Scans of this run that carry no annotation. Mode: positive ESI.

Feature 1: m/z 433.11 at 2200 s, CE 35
<pre>
286.99 (10000)
287.99 (1453)
</pre>

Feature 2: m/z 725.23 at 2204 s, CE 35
<pre>
432.94 (10000)
578.96 (7017)
287.00 (2693)
397.02 (1105)
414.99 (881)
561.01 (731)
329.05 (480)
683.86 (390)
542.90 (372)
433.96 (291)
</pre>

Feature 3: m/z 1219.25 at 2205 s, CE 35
<pre>
926.78 (10000)
1072.67 (4128)
786.84 (1705)
638.99 (1615)
1070.74 (1298)
640.82 (1046)
780.95 (801)
927.81 (677)
1071.78 (660)
492.89 (641)
</pre>

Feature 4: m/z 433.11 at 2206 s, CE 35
<pre>
286.99 (10000)
287.96 (1665)
</pre>

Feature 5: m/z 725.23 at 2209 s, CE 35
<pre>
432.92 (10000)
578.91 (6416)
286.99 (3484)
397.10 (930)
415.06 (726)
579.97 (578)
328.99 (572)
561.02 (496)
560.82 (487)
542.95 (423)
</pre>

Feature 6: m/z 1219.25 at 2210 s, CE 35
<pre>
926.77 (10000)
1072.58 (2720)
786.74 (1158)
1070.64 (1068)
640.94 (913)
1071.72 (834)
638.79 (751)
639.08 (668)
927.82 (656)
780.92 (548)
</pre>

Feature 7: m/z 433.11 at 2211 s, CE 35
<pre>
287.00 (10000)
288.00 (1506)
</pre>

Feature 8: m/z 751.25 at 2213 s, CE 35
<pre>
353.00 (10000)
355.00 (5439)
341.06 (5190)
588.91 (3938)
370.84 (3855)
618.95 (2285)
570.95 (2228)
365.04 (1224)
395.02 (1215)
383.09 (1201)
</pre>

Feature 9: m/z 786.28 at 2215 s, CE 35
<pre>
750.76 (10000)
355.10 (9761)
370.84 (6426)
341.10 (6309)
353.09 (6235)
618.83 (5161)
588.91 (3787)
751.61 (2942)
751.98 (2751)
570.96 (2297)
</pre>

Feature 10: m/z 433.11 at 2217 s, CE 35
<pre>
286.98 (10000)
287.99 (1498)
</pre>

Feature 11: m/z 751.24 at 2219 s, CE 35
<pre>
353.05 (10000)
355.09 (4883)
341.04 (4683)
370.86 (3696)
588.96 (3279)
571.05 (1433)
321.06 (1371)
618.99 (1256)
308.98 (1191)
321.26 (1150)
</pre>

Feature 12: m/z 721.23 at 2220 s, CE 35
<pre>
323.05 (10000)
311.02 (5400)
340.95 (3181)
291.05 (1724)
279.02 (913)
702.87 (639)
251.04 (628)
325.09 (596)
443.04 (519)
230.95 (510)
</pre>

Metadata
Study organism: Lotus japonicus
Acquired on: LTQ-FT (Thermo Fisher Scientific)
This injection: ecotype: MG-20; organism: Lotus japonicus; tissue: stem
Dataset: Metabolic profiling of flavonoids in Lotus japonicus
